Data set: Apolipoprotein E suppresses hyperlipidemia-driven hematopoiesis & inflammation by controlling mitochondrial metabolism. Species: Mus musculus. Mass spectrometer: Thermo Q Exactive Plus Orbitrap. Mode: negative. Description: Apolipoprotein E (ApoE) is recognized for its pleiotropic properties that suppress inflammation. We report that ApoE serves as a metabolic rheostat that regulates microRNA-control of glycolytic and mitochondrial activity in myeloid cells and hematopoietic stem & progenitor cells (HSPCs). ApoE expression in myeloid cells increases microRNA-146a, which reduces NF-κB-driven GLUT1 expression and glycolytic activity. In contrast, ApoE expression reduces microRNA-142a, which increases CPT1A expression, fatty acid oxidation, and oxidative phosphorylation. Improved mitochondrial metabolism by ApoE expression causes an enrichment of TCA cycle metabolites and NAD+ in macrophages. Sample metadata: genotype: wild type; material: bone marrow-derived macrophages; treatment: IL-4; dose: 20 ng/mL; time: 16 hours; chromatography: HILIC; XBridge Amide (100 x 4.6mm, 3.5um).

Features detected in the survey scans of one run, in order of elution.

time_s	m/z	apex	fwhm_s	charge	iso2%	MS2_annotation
231	173.1186	3.7e7	8	1	-
231	129.0560	2.1e7	8	1	-
231	171.1030	1.5e7	30	1	-
231	185.1187	9.6e6	10	1	-
231	333.0922	9.3e6	7	1	4
231	192.0492	4.3e6	7	1	-
231	157.0509	2.9e6	10	1	-
231	129.0923	2.8e6	12	-	-
231	189.1136	2.5e6	10	1	-
231	257.1763	2.4e6	8	1	-
231	163.0768	2.3e6	7	-	-
231	203.1293	1.7e6	10	-	-
231	215.0929	1.6e6	12	1	-
231	259.1918	1.4e6	10	1	-
233	159.1029	8.0e6	12	1	-
233	243.1605	4.7e6	12	1	-
234	82.9546	5.4e6	12	-	-
234	61.9883	3.2e6	5	-	-
234	84.9516	1.7e6	12	-	-
236	89.0248	3.5e6	74	-	-
236	130.0875	2.9e6	65	-	-
236	167.9321	2.3e6	5	-	-
236	217.0033	1.5e6	29	1	-
236	201.0259	1.4e6	27	1	15
241	61.9883	2.8e7	7	-	-
241	155.0021	6.8e6	178	-	-
241	116.0719	1.5e6	408	-	-	C5H10NO2-
245	88.0407	1.4e6	136	-	-
246	119.0351	1.2e7	363	-	-
246	60.0172	4.6e6	7	-	-
246	130.0875	3.0e6	27	-	-
246	128.0355	1.5e6	128	-	-	C5H6NO3-
250	61.9883	1.0e8	5	-	-
253	243.8996	8.3e7	35	-	-
253	247.8928	4.1e6	32	1	30
253	60.0172	4.0e6	7	-	-
253	209.9598	1.6e6	30	-	-
253	225.9270	1.5e6	28	-	-
253	201.0773	1.5e6	39	-	-
255	209.9494	2.2e8	30	1	13
